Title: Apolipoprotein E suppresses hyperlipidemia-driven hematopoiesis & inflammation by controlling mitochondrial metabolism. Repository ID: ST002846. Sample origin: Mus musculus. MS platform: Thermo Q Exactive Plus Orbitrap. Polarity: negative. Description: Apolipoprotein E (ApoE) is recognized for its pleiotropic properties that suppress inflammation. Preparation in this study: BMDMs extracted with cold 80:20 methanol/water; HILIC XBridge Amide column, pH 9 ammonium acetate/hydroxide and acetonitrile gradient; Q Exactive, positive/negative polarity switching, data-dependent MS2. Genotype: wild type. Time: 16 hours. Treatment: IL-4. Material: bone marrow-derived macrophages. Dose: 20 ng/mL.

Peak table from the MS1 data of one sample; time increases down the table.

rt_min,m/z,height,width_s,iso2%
11.56,274.105,1.7e5,8,-
11.56,141.792,1.7e5,12,-
11.56,141.054,1.3e5,15,-
11.56,236.065,1.2e5,21,-
11.56,381.010,9.8e4,12,-
11.56,123.012,8.5e4,25,-
11.56,346.113,8.5e4,7,-
11.56,66.018,7.8e4,18,-
11.56,242.104,7.1e4,21,-
11.59,141.193,8.2e5,10,-
11.59,241.031,8.1e5,60,-
11.59,141.038,4.6e5,8,-
11.59,217.012,3.3e5,32,-
11.59,307.068,2.9e5,13,-
11.59,163.025,2.8e5,13,-
11.59,351.112,2.0e5,20,-
11.59,297.102,2.0e5,18,-
11.59,144.067,2.0e5,21,-
11.59,197.093,1.9e5,26,-
11.59,403.067,1.7e5,8,-
11.59,140.249,1.6e5,10,-
11.59,367.090,1.6e5,18,-
11.59,343.045,1.5e5,15,-
11.59,337.097,1.4e5,15,-
11.59,385.100,1.4e5,13,-
11.59,299.007,1.3e5,38,-
11.59,324.113,1.2e5,18,-
11.59,159.067,1.2e5,20,-
11.59,186.039,1.1e5,18,-
11.59,138.988,9.1e4,45,-
11.59,283.029,8.8e4,18,-
11.59,193.054,7.8e4,28,-
11.59,345.042,6.7e4,13,-
11.61,112.052,1.0e6,119,-
11.61,120.038,4.8e5,80,-
11.61,254.991,3.4e5,10,-
11.61,140.997,3.4e5,15,-
11.61,200.054,2.1e5,21,-
11.61,281.052,2.1e5,21,-
11.61,133.052,1.9e5,16,-
11.61,102.056,1.6e5,77,-
11.61,276.974,1.1e5,10,-
11.61,201.038,1.1e5,15,-
11.61,257.008,1.1e5,15,-
11.61,421.077,1.0e5,12,-
11.61,362.128,7.2e4,10,-
11.61,407.138,6.0e4,8,-
11.61,117.001,5.7e4,35,-
11.61,283.119,5.4e4,28,-
11.61,323.081,5.4e4,13,-
11.64,65.015,1.2e6,34,-
11.64,323.045,2.0e5,17,-
11.64,158.910,1.8e5,123,-
11.64,395.150,1.3e5,23,-
11.64,127.015,7.3e4,27,-
11.64,515.085,6.6e4,8,-
11.67,269.076,5.5e5,12,-
11.67,197.049,4.2e5,25,-
11.67,351.079,2.6e5,12,-
11.67,141.363,1.7e5,33,-
11.67,433.083,1.4e5,8,-
11.67,217.072,5.7e4,18,-
11.70,215.015,9.2e5,28,-
11.70,346.057,5.5e5,13,-
11.70,258.039,4.0e5,8,-
11.70,403.134,3.4e5,8,-
11.70,120.017,3.1e5,28,-
11.70,143.992,2.2e5,31,-
11.70,222.030,1.9e5,20,-
11.70,428.060,1.7e5,12,-
11.70,280.021,1.6e5,8,-
11.70,422.149,1.4e5,20,-
11.70,239.104,9.8e4,13,-
11.70,118.999,9.3e4,13,-
11.70,241.120,8.8e4,18,-
11.70,510.062,7.4e4,10,-
11.70,140.250,7.3e4,10,-
11.70,406.165,6.1e4,13,-
11.72,140.973,7.5e5,13,-
11.72,168.067,3.4e5,37,-
11.72,121.014,2.3e5,18,-
11.72,301.141,2.2e5,17,-
11.72,307.103,1.4e5,8,-
11.72,137.028,1.0e5,17,-
11.72,158.995,6.9e4,49,-
11.72,299.063,6.9e4,17,-
11.75,141.800,6.0e5,13,-
11.75,239.065,3.6e5,12,-
11.75,127.051,1.1e5,48,-
11.75,310.141,8.5e4,23,-
11.75,160.908,6.4e4,56,-
11.78,217.083,8.3e5,12,7
11.78,304.116,3.6e5,12,-
11.78,326.098,1.4e5,12,-
11.78,321.068,1.3e5,10,-
11.78,120.057,7.3e4,55,-
11.78,61.020,6.4e4,18,-
11.78,171.139,5.6e4,28,-
11.78,336.964,5.2e4,23,-
11.81,389.119,5.1e5,15,-
11.81,149.009,3.5e5,12,-
11.81,114.936,1.6e5,32,-
11.81,104.035,1.4e5,53,-
11.81,76.970,6.4e4,45,-
11.84,154.062,6.7e5,40,-
11.84,140.844,5.5e5,7,-
11.84,140.240,5.4e5,10,-
11.84,131.091,2.9e5,182,-
11.84,274.976,1.3e5,18,-
11.84,440.133,9.6e4,10,-
11.84,119.031,9.0e4,27,-
11.86,219.563,3.3e5,10,-
11.86,239.115,1.0e5,15,-
11.86,356.995,1.0e5,12,-
11.86,531.127,9.4e4,8,-
11.86,471.122,9.0e4,15,-
11.86,580.048,6.4e4,8,-
11.89,88.988,1.1e6,23,-
11.89,253.010,6.1e5,10,-
11.89,124.008,5.1e5,47,-
11.89,170.992,5.0e5,20,-
11.89,203.068,4.7e5,12,-
11.89,225.049,2.0e5,10,-
11.89,252.995,1.7e5,15,-
11.89,335.013,1.6e5,13,-
11.89,175.036,1.5e5,8,-
11.89,558.066,1.4e5,10,-
11.89,236.078,1.1e5,15,-
11.89,185.057,9.3e4,10,-
11.89,195.051,8.7e4,45,-
11.89,125.900,7.8e4,15,-
11.89,396.059,7.1e4,10,-
11.89,274.992,6.5e4,12,-
11.89,165.041,6.0e4,30,-
11.89,191.108,5.0e4,45,-
11.92,374.077,1.8e5,12,-
11.92,112.923,1.3e5,123,-
11.92,128.010,9.0e4,39,-
11.92,170.047,7.0e4,23,-
11.92,365.074,6.8e4,13,-
11.92,343.092,6.1e4,8,-
11.92,292.946,5.9e4,10,-
11.95,85.005,7.4e4,61,-
11.97,141.062,4.4e5,13,-
11.97,294.084,2.6e5,13,-
11.97,279.094,7.3e4,27,-
11.97,346.118,5.7e4,37,-
12.00,74.025,5.0e5,58,-
12.00,171.041,2.7e5,13,-
12.00,215.033,2.6e5,27,-
12.00,429.059,2.5e5,12,-
12.00,277.096,2.0e5,25,-
12.00,119.947,1.8e5,13,-
12.00,189.052,1.7e5,12,-
12.00,125.900,9.1e4,29,-
12.00,451.041,8.5e4,10,-
12.00,203.023,6.1e4,51,-
12.00,146.983,5.5e4,18,-
12.03,61.988,7.9e5,39,-
12.03,83.025,5.8e5,50,-
12.03,211.034,1.6e5,13,-
12.03,316.116,1.1e5,15,-
12.03,152.003,7.2e4,20,-
12.03,121.944,6.6e4,13,-
12.03,451.123,5.3e4,8,-
12.06,141.193,3.9e5,8,-
12.06,141.079,3.4e5,12,-
12.06,160.912,7.7e4,30,-
12.06,310.995,5.2e4,17,-
12.06,399.029,5.1e4,12,-
12.09,293.029,8.9e5,18,42
12.09,157.994,2.7e5,65,-
12.09,361.055,1.6e5,18,-
12.09,135.030,1.2e5,47,-
12.09,82.004,1.0e5,13,-
12.09,363.052,7.8e4,27,-
12.09,137.028,6.4e4,18,-
12.11,145.062,3.7e5,53,-
12.11,141.034,1.1e5,20,-
12.11,227.060,1.0e5,24,-
12.11,186.077,1.0e5,18,-
12.11,331.063,7.2e4,15,-
12.11,397.032,7.1e4,30,-
12.11,89.028,5.7e4,22,-
12.11,371.007,5.6e4,10,-
12.11,61.020,5.5e4,44,-
12.14,118.051,6.8e5,37,-
12.14,744.110,5.4e5,13,-
12.14,418.094,2.8e5,10,-
12.14,140.974,2.6e5,24,-
12.14,440.076,1.2e5,10,-
12.14,826.114,1.2e5,13,-
12.14,274.105,8.2e4,13,-
12.14,259.041,7.5e4,25,-
12.17,140.242,1.4e5,8,-
12.17,306.050,9.4e4,13,-
12.20,232.979,8.1e5,19,-
12.20,277.008,7.4e5,30,-
12.20,279.005,5.2e5,27,18
12.20,174.954,4.7e5,12,-
